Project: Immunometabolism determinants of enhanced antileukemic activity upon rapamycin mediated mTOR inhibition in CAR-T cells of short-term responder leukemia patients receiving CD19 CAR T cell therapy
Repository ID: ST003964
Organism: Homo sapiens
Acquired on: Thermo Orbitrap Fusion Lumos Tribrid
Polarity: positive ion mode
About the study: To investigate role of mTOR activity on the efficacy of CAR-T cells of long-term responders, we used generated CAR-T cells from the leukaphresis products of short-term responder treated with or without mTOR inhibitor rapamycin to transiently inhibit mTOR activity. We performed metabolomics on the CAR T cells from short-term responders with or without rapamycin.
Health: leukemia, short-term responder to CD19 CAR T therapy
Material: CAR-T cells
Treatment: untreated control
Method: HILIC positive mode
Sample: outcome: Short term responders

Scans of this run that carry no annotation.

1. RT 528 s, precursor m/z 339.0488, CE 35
(55.9319, 81.0), (71.0370, 98.0), (72.0436, 87.5), (168.7917, 100.0)

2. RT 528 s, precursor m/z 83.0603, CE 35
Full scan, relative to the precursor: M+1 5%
(42.0337, 100.0)

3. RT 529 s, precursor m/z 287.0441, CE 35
(47.7666, 32.0), (50.7242, 56.0), (50.7257, 95.0), (72.4684, 34.6), (73.4532, 35.7), (79.5218, 36.1), (94.7707, 32.7), (100.0456, 29.7),
(100.2486, 36.0), (102.2637, 32.9), (108.7036, 33.5), (165.2845, 35.1), (167.2373, 37.0), (178.2847, 100.0), (179.7083, 41.2), (198.4932, 37.2),
(205.3803, 32.7)

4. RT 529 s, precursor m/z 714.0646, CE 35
(71.0368, 8.9), (177.0434, 68.7), (179.0406, 100.0), (181.0375, 38.5), (232.0431, 4.1), (283.0500, 21.7), (285.0473, 65.5), (287.0443, 51.9),
(289.0415, 15.0), (336.0533, 9.5), (338.0506, 46.3), (339.0485, 16.6), (340.0472, 61.4), (341.0456, 5.2), (342.0449, 24.8), (391.0553, 4.4),
(393.0501, 4.8), (446.0533, 5.6)

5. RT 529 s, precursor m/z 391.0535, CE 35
(77.9180, 38.5), (88.0634, 100.0), (94.9418, 36.6), (117.8646, 44.0), (149.0230, 64.3), (298.9353, 40.3)

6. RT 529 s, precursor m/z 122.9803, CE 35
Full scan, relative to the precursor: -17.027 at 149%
(64.9270, 100.0), (79.0541, 57.4), (80.0494, 37.3), (81.0697, 29.9), (81.9537, 52.7)

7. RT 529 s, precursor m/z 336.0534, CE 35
(50.7247, 100.0), (52.3588, 57.5), (55.4109, 51.8), (55.8540, 53.0), (57.6962, 53.8), (69.0019, 62.8), (69.4401, 66.4), (70.3154, 61.2),
(71.0369, 85.6), (76.8646, 70.5), (82.3993, 57.8), (89.7917, 61.7), (96.7643, 53.1), (104.3831, 60.0), (143.3307, 67.7), (149.6974, 55.6),
(250.4859, 58.2), (302.2432, 63.5)

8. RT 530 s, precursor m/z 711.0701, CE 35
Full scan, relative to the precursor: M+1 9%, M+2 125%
(177.0434, 100.0), (179.0405, 64.0), (181.0378, 7.8), (283.0500, 22.8), (285.0473, 34.8), (287.0443, 8.7), (336.0534, 22.2), (338.0505, 43.7),
(339.0491, 4.6), (340.0473, 17.1)

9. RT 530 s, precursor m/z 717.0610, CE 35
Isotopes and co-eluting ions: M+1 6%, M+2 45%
(71.0370, 5.1), (177.0435, 33.7), (179.0405, 100.0), (181.0376, 51.1), (183.0344, 5.3), (232.0442, 4.2), (283.0503, 5.4), (285.0474, 42.6),
(287.0444, 66.4), (289.0416, 26.3), (291.0385, 6.2), (338.0508, 13.4), (340.0475, 34.1), (341.0460, 6.9), (342.0446, 25.0), (344.0418, 9.7)

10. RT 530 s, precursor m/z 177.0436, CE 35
(45.0334, 28.7), (50.7252, 56.6), (55.2496, 34.0), (81.4050, 29.4), (118.6390, 35.0), (126.0890, 32.9), (134.0962, 100.0), (134.3226, 30.0)

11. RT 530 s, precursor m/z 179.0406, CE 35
(73.0282, 100.0), (78.1075, 30.5), (83.1117, 30.4), (97.0546, 29.3), (120.0807, 65.1)

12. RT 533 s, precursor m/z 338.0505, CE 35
(55.9549, 75.4), (76.9142, 100.0), (109.0330, 75.3), (137.0163, 84.3), (148.9241, 82.3), (154.0863, 82.2), (182.8567, 91.7), (259.8077, 75.8),
(282.3208, 82.5), (333.0040, 89.2)

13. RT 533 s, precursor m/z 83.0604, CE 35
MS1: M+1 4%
(42.0337, 100.0)

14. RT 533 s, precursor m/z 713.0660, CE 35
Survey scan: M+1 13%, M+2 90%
(71.0370, 16.2), (73.0341, 5.5), (88.0635, 6.9), (177.0435, 83.6), (179.0406, 96.6), (181.0376, 21.1), (232.0435, 4.3), (283.0500, 36.7),
(285.0471, 100.0), (287.0443, 52.2), (289.0410, 6.9), (336.0532, 12.0), (338.0501, 39.2), (339.0485, 11.7), (340.0471, 30.5), (342.0454, 4.2),
(391.0531, 4.9), (393.0502, 5.3)

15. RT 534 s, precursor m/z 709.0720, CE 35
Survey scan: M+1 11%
(71.0368, 8.2), (177.0434, 100.0), (179.0404, 31.4), (283.0501, 76.3), (285.0472, 45.7), (336.0535, 27.9), (338.0502, 18.8)

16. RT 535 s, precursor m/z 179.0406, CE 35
(45.0334, 100.0), (59.0603, 53.6), (62.9288, 64.6), (81.9249, 52.8), (89.9192, 52.6), (123.0253, 53.6), (138.9925, 77.6), (153.8425, 53.8)

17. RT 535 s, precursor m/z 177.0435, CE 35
(45.9501, 42.4), (53.0411, 51.5), (85.1063, 46.4), (118.0358, 47.6), (122.0313, 45.6), (134.0964, 100.0), (143.0638, 50.2), (147.0773, 57.8),
(159.9187, 45.3)

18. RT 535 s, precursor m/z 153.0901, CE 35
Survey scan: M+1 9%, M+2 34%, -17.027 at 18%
(42.0337, 8.3), (59.0602, 100.0)

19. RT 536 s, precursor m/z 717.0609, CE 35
(71.0368, 9.8), (73.0338, 8.3), (88.0635, 9.8), (90.0604, 6.7), (93.0189, 8.0), (97.1123, 5.0), (167.0229, 4.7), (177.0434, 32.3),
(179.0404, 94.3), (181.0374, 55.2), (183.0341, 7.0), (183.9963, 7.3), (232.0431, 5.4), (234.0415, 5.9), (275.2238, 4.7), (283.0497, 10.1),
(285.0467, 57.6), (287.0440, 100.0), (289.0413, 44.4), (290.0023, 4.9), (291.0381, 7.7), (291.9999, 5.2), (338.0499, 13.1), (340.0473, 31.3),
(341.0451, 4.9), (342.0443, 24.7), (344.0401, 7.9), (444.2009, 4.7)

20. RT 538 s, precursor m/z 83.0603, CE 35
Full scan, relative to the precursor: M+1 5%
(42.0337, 100.0)

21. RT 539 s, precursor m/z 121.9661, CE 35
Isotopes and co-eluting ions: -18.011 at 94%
(53.0385, 39.8), (56.0494, 50.3), (57.0334, 49.6), (79.0540, 100.0), (81.0445, 33.9), (104.0704, 63.5)

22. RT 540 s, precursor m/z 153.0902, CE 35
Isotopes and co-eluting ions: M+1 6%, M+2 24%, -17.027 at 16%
(42.0337, 8.4), (59.0602, 100.0)

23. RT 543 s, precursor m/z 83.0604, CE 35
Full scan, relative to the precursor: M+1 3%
(42.0337, 100.0)

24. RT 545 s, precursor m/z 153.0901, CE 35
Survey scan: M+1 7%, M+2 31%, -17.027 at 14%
(42.0337, 8.2), (59.0602, 100.0)

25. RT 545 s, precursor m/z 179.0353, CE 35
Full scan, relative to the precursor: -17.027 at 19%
(45.9765, 6.9), (45.9777, 7.3), (48.9782, 6.6), (62.9289, 72.2), (73.0282, 11.7), (75.0910, 7.0), (79.9553, 47.4), (103.9552, 17.7),
(109.9081, 7.3), (117.9502, 7.4), (120.9816, 16.5), (121.9659, 22.3), (128.0948, 7.5), (138.9924, 100.0), (148.9877, 11.5), (162.0083, 8.6),
(179.0352, 15.1)

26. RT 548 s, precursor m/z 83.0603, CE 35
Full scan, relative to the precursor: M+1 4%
(42.0337, 100.0)

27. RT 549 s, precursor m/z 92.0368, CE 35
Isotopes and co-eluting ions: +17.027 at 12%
(41.6101, 87.1), (47.2749, 100.0)

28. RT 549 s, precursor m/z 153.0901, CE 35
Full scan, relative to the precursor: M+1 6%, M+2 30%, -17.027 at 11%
(42.0337, 8.8), (59.0602, 100.0)

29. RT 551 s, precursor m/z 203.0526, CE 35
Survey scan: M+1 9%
(47.9361, 95.1), (100.1118, 99.6), (122.0328, 94.8), (142.1588, 99.0), (143.1623, 93.5), (146.8670, 100.0), (152.1492, 85.3)

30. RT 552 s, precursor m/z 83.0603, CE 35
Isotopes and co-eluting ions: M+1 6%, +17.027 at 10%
(42.0337, 100.0)
